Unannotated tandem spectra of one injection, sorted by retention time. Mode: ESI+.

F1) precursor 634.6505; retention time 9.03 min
264.2729,1
265.1807,1
265.2730,1
266.2845,15
268.2984,1
284.2946,3
368.3856,7
599.5135,1
616.6358,22
617.5009,1
617.6158,1
632.6014,1
634.6459,100

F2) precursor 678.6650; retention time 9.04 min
88.1155,1
250.2519,1
263.2551,2
264.2639,7
278.2817,3
284.3009,3
292.2987,2
294.3122,1
296.3319,1
310.3108,2
312.3256,1
369.3445,6
580.5297,14
642.6434,6
643.5771,6
643.6252,5
659.3861,2
660.6627,76
661.4354,3
661.5607,4
661.5945,1
661.6187,1
661.6586,2
661.6841,2
678.6739,100

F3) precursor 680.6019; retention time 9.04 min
59.0620,2
88.1124,2
147.1183,2
161.1344,4
175.1451,2
215.1875,2
217.1959,2
243.2150,3
257.2299,2
259.2352,1
261.2585,2
277.2217,3
287.2755,3
311.1624,1
365.3257,1
367.3385,18
369.3525,100
383.3299,2
439.2021,4
495.2607,6
551.3260,8
607.3903,14
622.6584,2
645.5594,46
662.6648,12
663.4525,45
663.6481,3
680.5972,32

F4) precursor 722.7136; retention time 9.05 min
59.0632,10
88.1124,2
263.2401,2
369.3496,3
423.3429,3
425.3629,8
435.3430,2
437.3583,3
439.3732,2
449.3652,5
451.3730,2
463.3786,5
465.3898,3
477.3906,2
505.4185,4
519.4466,2
521.4529,4
522.5256,3
533.4589,2
547.4727,2
561.4891,5
575.4971,4
607.5648,5
646.6545,3
664.6597,2
704.6888,4
705.6025,2
722.7074,100

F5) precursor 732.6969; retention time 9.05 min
88.1129,10
184.0732,2
370.3586,3
371.3586,2
435.3926,1
463.3914,1
547.3295,2
549.4774,1
549.4954,1
645.5869,1
646.6461,3
664.6663,1
674.6292,2
674.6544,1
714.6178,1
715.4880,2
715.5829,1
732.6952,100

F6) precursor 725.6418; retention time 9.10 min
59.0638,8
102.1298,1
103.1359,1
135.1191,1
335.1265,2
369.3562,1
370.3525,1
408.3719,1
413.2604,1
451.3602,1
453.3895,1
542.4979,2
605.5418,1
606.6012,2
627.5408,1
647.6473,1
652.6522,4
665.4467,2
666.5043,1
689.5736,1
689.6996,1
690.4951,1
690.6229,1
707.7057,2
708.5883,1
708.6691,1
725.6345,100

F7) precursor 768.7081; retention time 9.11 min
74.0969,1
88.1134,6
102.1283,23
184.0745,3
369.3518,2
411.3350,1
495.4229,2
495.4442,1
523.4651,1
579.5230,1
579.5398,1
612.8945,1
627.5348,5
647.6514,1
653.5677,1
667.6755,1
680.5563,3
681.5718,3
686.5710,1
686.6413,27
708.5602,1
708.6240,1
708.7668,1
710.3891,1
710.6264,1
751.5222,2
751.6035,1
768.6988,100

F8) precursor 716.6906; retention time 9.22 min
59.0636,24
716.6933,100

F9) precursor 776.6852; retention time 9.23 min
88.1138,29
118.0862,6
360.3517,13
436.2776,3
480.4037,5
481.4123,5
491.3936,3
494.4300,3
503.3799,7
516.4244,3
523.4752,8
531.4303,3
549.4736,4
574.4866,10
575.5000,12
577.5209,50
602.5425,3
640.6220,100
640.6525,20
658.6427,4
675.6508,15
716.5374,5
716.5731,4
741.6473,4
759.5660,5
759.6191,17
759.7034,13
759.7360,8

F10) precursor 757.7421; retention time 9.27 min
83.0850,1
100.1126,16
184.0747,3
264.2790,1
281.0484,3
282.2840,4
337.2391,6
337.2513,2
338.2351,1
338.2528,3
360.3473,1
361.2722,2
361.3621,1
397.2881,1
398.2973,1
503.1088,2
669.5645,3
672.6125,2
696.5990,1
697.5885,25
740.5140,4
757.7396,100

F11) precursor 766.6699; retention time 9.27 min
88.1135,11
89.1188,1
102.1284,3
184.0717,1
467.4017,1
468.4085,1
548.4605,1
549.4614,1
549.4824,1
581.5393,1
600.4948,1
661.6637,4
679.6785,1
681.6195,14
704.6147,1
749.6210,1
766.6702,100

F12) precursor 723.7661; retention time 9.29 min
59.0632,5
88.1132,31
268.3015,1
339.2952,1
340.2881,1
449.3611,1
578.5247,1
608.5664,2
618.6563,1
636.6656,12
660.6703,1
663.4344,1
663.4627,1
663.5422,1
663.5735,1
688.6318,2
688.6563,1
723.7684,100

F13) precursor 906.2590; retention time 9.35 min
207.0325,1
221.0841,3
266.9995,1
281.0515,3
295.1027,1
341.0175,4
355.0708,11
415.0363,1
429.0874,17
503.1085,1
889.2299,1
889.7071,1
906.2570,100

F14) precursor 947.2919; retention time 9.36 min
59.0630,4
88.1122,1
636.5165,1
645.4462,1
793.6140,1
793.6274,1
794.6368,1
805.6017,1
822.4864,1
862.5920,1
862.6688,1
865.6117,1
880.4962,1
887.5515,1
887.6005,1
887.6324,1
887.7053,1
889.6849,1
947.2851,100

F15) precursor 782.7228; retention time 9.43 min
88.1133,41
184.0731,3
495.4392,2
523.4713,4
551.5018,10
747.6329,1
780.2017,1
782.7184,100

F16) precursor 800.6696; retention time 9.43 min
184.0706,2
264.2672,2
391.2871,2
392.2896,2
479.4091,5
481.4246,5
495.4386,3
502.4957,3
518.5005,3
520.5096,1
522.5231,2
527.4085,1
529.4241,2
535.4696,3
543.4519,1
545.4563,1
547.4727,1
555.4439,2
561.4896,3
575.5046,2
577.5163,2
599.5062,5
717.6030,1
718.5978,18
782.7392,12
783.6347,2
783.6551,2
800.6741,100

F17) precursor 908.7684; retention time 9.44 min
88.1132,47
311.2581,6
313.2793,8
356.0733,6
431.0852,8
563.4496,8
565.4751,9
573.4963,8
577.5276,5
587.4760,10
589.4727,10
595.4559,8
597.4866,100
599.4987,48
605.5499,10
608.4955,10
621.4808,13
623.4945,5
625.5212,7
635.5229,6
649.5246,13
744.6190,21
823.6970,8
873.7063,6
873.7466,5
891.6464,6
891.6999,19
891.7291,18

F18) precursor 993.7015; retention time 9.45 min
563.3297,1
665.4586,2
691.4745,1
743.6166,2
744.6107,1
744.6276,1
783.6165,1
819.6420,1
820.6520,1
843.6447,1
847.6669,1
908.7449,1
932.4689,1
933.4346,1
933.5747,1
933.6353,2
933.6619,1
935.6221,1
958.7786,2
976.6370,1
993.6929,100

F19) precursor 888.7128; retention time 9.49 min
313.2758,9
337.2674,4
543.4372,20
551.5020,7
567.4371,4
569.4490,14
571.4528,5
573.4874,20
575.5004,100
577.5178,17
587.4867,3
589.4792,16
591.4984,14
595.4536,4
597.4871,10
599.5073,4
601.5172,13
603.5350,11
615.5009,44
621.4894,9
623.5010,9
743.6160,7
745.6199,5
819.6420,4
853.7101,5
853.7511,4
871.6726,10
871.7320,52

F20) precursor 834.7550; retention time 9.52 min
88.1138,49
521.4549,2
547.4692,3
549.4833,2
561.4559,1
575.5008,16
577.5159,1
603.5304,8
817.6872,1
832.0805,1
834.7473,100

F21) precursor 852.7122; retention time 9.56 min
337.2755,1
507.4413,11
531.4462,2
533.4554,4
547.4694,3
549.3528,1
551.4963,1
555.4471,1
557.4553,1
559.4615,1
567.4417,1
571.4766,1
579.4987,3
581.4507,1
593.4580,1
595.4689,3
597.4809,1
607.4666,1
609.4844,1
623.5143,1
635.4842,1
649.5175,1
765.6170,1
770.6325,17
801.6396,2
817.6592,2
835.6772,5
852.7048,100

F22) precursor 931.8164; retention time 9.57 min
59.0633,16
519.4474,3
545.2790,7
573.5035,3
770.6320,4
795.6426,4
797.6492,3
846.6591,100
866.6025,7
871.6333,58
872.6262,10
873.6878,5
887.6457,4
896.6389,6
914.7265,4

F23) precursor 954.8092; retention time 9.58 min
88.1129,15
184.0746,11
339.2905,3
603.5262,3
621.4778,5
622.2942,10
635.5217,3
655.5002,3
770.6407,4
795.6407,18
795.6765,4
796.6456,64
846.5411,6
847.5406,38
869.6578,35
869.7000,8
871.6726,6
872.6829,100
874.5969,5
877.6070,3
896.6793,22
907.6404,5
937.6717,5
937.7010,11
937.7355,8

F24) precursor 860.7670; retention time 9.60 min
88.1141,30
547.4719,4
549.4861,16
561.4509,1
573.4861,3
575.5026,8
587.4696,1
601.5211,4
603.5357,2
843.7072,5
860.7651,100

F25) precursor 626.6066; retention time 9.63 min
57.0741,1
97.1043,3
111.1172,1
125.1380,1
325.3098,7
339.3228,4
352.2123,3
353.3421,100
367.3548,8
381.3704,13
381.3915,3
507.5117,48
521.5219,6
521.5490,1
549.5184,2
591.6032,2
609.5533,2
609.5869,8
609.6080,6
626.6086,77

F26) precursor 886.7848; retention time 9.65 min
88.1138,37
573.4900,3
575.5024,29
577.5153,1
587.4641,1
599.5048,4
601.5173,4
615.4921,1
869.7146,8
883.9408,1
886.7778,100

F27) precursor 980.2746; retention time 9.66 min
147.0631,1
221.0809,2
281.0519,6
291.2348,2
295.1062,1
341.0150,4
355.0686,6
369.1091,1
415.0280,3
429.0891,10
489.0559,1
503.1073,9
655.5041,2
821.6567,1
822.6355,1
822.6656,5
895.7148,2
897.7121,1
898.6637,1
898.6998,6
900.6310,1
922.7025,3
927.6395,1
945.7820,1
963.2415,1
963.2918,1
963.7324,25
980.2753,100

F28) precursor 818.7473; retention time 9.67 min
261.2206,9
262.2254,9
517.4247,11
518.4290,32
519.4351,53
520.4438,65
521.4504,89
522.4597,88
523.4630,92
543.4413,7
544.4440,20
545.4486,36
546.4586,30
547.4637,40
548.4743,9
549.4792,14
571.4736,7
572.4732,29
573.4816,43
574.4908,22
575.4929,29
599.5004,13
600.5067,49
601.5106,83
602.5218,5
603.5244,10
783.6760,19
801.6884,100

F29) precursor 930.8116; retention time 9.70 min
88.1138,13
184.0734,3
299.2343,4
337.2741,4
597.4885,27
610.4877,3
611.5014,7
633.4933,10
635.4999,22
645.4879,3
833.5491,3
845.6671,67
848.6822,100
865.5811,4
865.6110,3
872.6816,17
895.6385,4
895.6698,3
913.6978,3
913.7280,20
921.6899,3

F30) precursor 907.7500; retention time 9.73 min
59.0633,3
88.1142,1
562.4802,1
586.4633,1
598.4994,1
605.5518,1
745.6418,1
746.6365,1
822.6667,11
847.6255,10
847.6626,5
848.6415,1
849.6917,4
890.7469,1
907.7405,100

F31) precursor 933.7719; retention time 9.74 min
59.0635,3
771.6458,1
772.6516,2
848.6746,29
873.6807,3
873.7178,1
875.6854,2
889.6921,1
933.7593,100

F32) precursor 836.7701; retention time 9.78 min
88.1133,62
521.4595,1
523.4728,2
549.4857,7
551.5043,1
563.4703,1
575.5038,1
577.5175,11
605.5444,1
819.7060,1
834.1025,1
836.7647,100

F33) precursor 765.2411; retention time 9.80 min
88.1109,23
102.1259,67
103.1324,16
465.3913,6
466.3997,6
468.4029,12
491.4082,44
495.4290,18
520.4435,61
548.4740,28
576.5085,26
577.4968,19
580.5336,100
580.5540,48
618.1920,20
748.5958,15

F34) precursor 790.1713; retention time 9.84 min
184.0742,6
491.4214,15
493.4165,30
495.4415,24
495.4571,20
517.4262,47
517.4558,11
519.4145,8
519.4444,15
521.4559,23
523.4803,42
545.4453,4
545.4700,16
547.4826,8
549.4725,35
551.5008,100
573.4804,30
573.5058,24
575.5135,20
605.5356,12
755.6641,14
772.7573,32
773.6391,14

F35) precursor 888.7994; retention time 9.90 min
88.1136,37
575.5021,14
577.5180,77
589.4807,2
601.5165,3
603.5336,3
615.4948,4
871.7361,17
885.9472,1
888.7899,100

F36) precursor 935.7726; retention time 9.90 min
59.0631,4
577.5267,1
638.5143,1
828.6443,1
850.6938,37
858.7297,1
875.6265,1
877.7233,1
900.7432,1
918.8461,1
932.8149,1
935.7778,100

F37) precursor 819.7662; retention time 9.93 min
243.2107,5
261.2217,12
262.2255,6
285.2426,6
313.2742,6
518.4282,5
519.4410,12
520.4448,20
521.4568,24
522.4603,43
523.4723,65
524.4755,100
545.4568,47
546.4599,88
547.4721,12
548.4761,25
549.4880,7
550.4918,15
573.4880,33
574.4913,76
575.5035,10
576.5068,26
578.5217,9
601.5203,7
602.5221,20
604.5386,5
784.6896,15
802.6998,40

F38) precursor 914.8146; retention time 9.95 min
88.1134,42
339.2913,1
577.5197,1
601.5217,6
603.5354,76
615.4990,5
879.7487,1
897.7536,17
911.8929,1
914.8088,100

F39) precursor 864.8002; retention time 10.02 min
88.1134,60
549.4890,2
575.4989,1
577.5180,12
605.5495,1
847.7313,1
862.0328,2
864.7957,100

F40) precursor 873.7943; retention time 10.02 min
244.2142,3
261.2226,4
262.2248,5
263.2325,4
313.2750,4
314.2783,3
338.2791,3
339.2808,3
550.4938,3
551.4969,4
572.4750,4
573.4820,15
574.4896,32
575.4976,60
576.5041,90
577.5099,68
578.5137,57
579.5251,8
580.5272,7
597.4838,4
598.4901,22
599.4957,56
600.5000,59
601.5095,11
602.5116,13
838.7292,11
856.7410,100
870.9668,3

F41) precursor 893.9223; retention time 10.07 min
88.1136,100
89.1169,28
116.1439,4
576.4946,3
578.5200,3
604.5374,3
825.6639,3
825.6992,6
827.7133,3
828.6671,7
846.6722,3
858.7072,5
858.7328,3
876.7356,5
890.9854,4

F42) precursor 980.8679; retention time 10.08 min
60.0835,1
88.1137,1
102.1284,28
291.2343,1
503.1112,1
575.5003,1
927.7755,1
945.8133,1
963.6696,1
963.7144,4
963.7451,2
977.6956,1
980.8588,100

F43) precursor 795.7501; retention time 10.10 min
239.2359,1
313.2749,2
493.4228,4
494.4279,7
495.4394,32
496.4442,59
521.4559,50
522.4597,100
523.4698,22
524.4756,42
549.4874,19
550.4894,45
551.5029,7
552.5055,18
577.5187,21
578.5209,57
580.5397,4
606.5539,2
778.6973,3
793.1721,1

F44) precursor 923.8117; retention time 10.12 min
295.2413,4
313.2560,14
314.2581,9
337.2728,5
338.2774,3
339.2881,4
573.4838,5
574.4897,7
575.5025,45
576.5048,69
599.5009,5
600.5066,10
601.5170,24
602.5211,44
604.5363,3
623.5002,14
624.5052,29
625.5169,34
626.5203,69
627.5325,3
628.5345,8
649.5166,27
650.5210,66
651.5306,7
652.5337,18
888.7500,8
906.7602,100
920.8370,4

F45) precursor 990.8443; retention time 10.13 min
88.1123,15
547.4731,5
851.7366,1
903.8469,4
909.4989,1
930.6647,2
930.7185,6
951.7582,3
973.6602,4
973.7927,20
990.8437,100

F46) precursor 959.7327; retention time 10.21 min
102.1287,19
103.1318,5
104.0714,1
877.7224,100
901.7167,2
941.8438,1
959.7261,40

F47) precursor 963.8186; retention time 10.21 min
59.0631,4
291.2294,1
601.5159,1
618.5411,1
640.5200,1
655.4894,1
878.7275,27
881.7299,1
903.7336,6
905.7464,3
928.7577,1
928.8542,1
946.7947,1
946.8406,1
963.8089,100

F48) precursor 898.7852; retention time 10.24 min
243.2101,4
261.2211,9
263.2368,6
265.2523,5
289.2522,5
313.2735,3
317.2473,2
337.2734,5
339.2889,10
525.4669,2
549.4857,12
551.4924,2
552.5052,3
553.5073,3
573.4877,5
575.4999,41
577.5165,14
597.4852,15
599.4988,81
601.5138,77
603.5294,58
625.5148,46
627.5322,13
653.5475,3
863.7450,19
881.7534,91
895.9121,6
898.7797,100

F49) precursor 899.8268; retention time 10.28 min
269.2263,6
287.2367,10
288.2409,6
313.2735,10
314.2763,6
339.2892,10
340.2931,6
550.4902,7
551.5005,9
552.5048,13
575.5020,21
576.5061,37
577.5175,62
578.5208,100
597.4858,8
598.4895,15
599.5027,31
600.5051,60
601.5186,20
602.5211,41
603.5339,21
604.5377,42
625.5190,33
626.5217,69
628.5370,8
864.7495,12
882.7611,85
896.9108,5

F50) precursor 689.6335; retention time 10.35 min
135.1174,2
147.1174,3
149.1332,1
161.1332,3
162.1360,1
175.1483,2
189.1637,1
203.1808,1
215.1794,1
233.2264,1
243.2114,2
244.2146,1
257.2268,1
259.2427,1
287.2741,1
288.2766,1
369.3519,79
370.3553,100
672.5736,3

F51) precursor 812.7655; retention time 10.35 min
184.0717,2
509.4651,1
510.4593,1
511.4599,2
523.4537,1
523.4729,1
524.4725,6
525.4786,9
537.4640,1
537.4962,6
538.4902,27
539.4929,29
551.5011,3
552.5093,11
553.5077,13
565.5101,1
566.5206,7
567.5256,8
594.5697,1
595.5696,1
810.1552,1
812.7597,100

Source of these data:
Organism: Homo sapiens
Study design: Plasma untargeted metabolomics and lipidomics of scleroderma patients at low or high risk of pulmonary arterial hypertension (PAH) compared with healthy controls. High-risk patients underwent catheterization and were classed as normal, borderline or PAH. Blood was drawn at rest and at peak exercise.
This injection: clinical group: healthy control; treatment: rest; method: reversed-phase LC-MS, positive mode, QTOF; material: plasma
Dataset: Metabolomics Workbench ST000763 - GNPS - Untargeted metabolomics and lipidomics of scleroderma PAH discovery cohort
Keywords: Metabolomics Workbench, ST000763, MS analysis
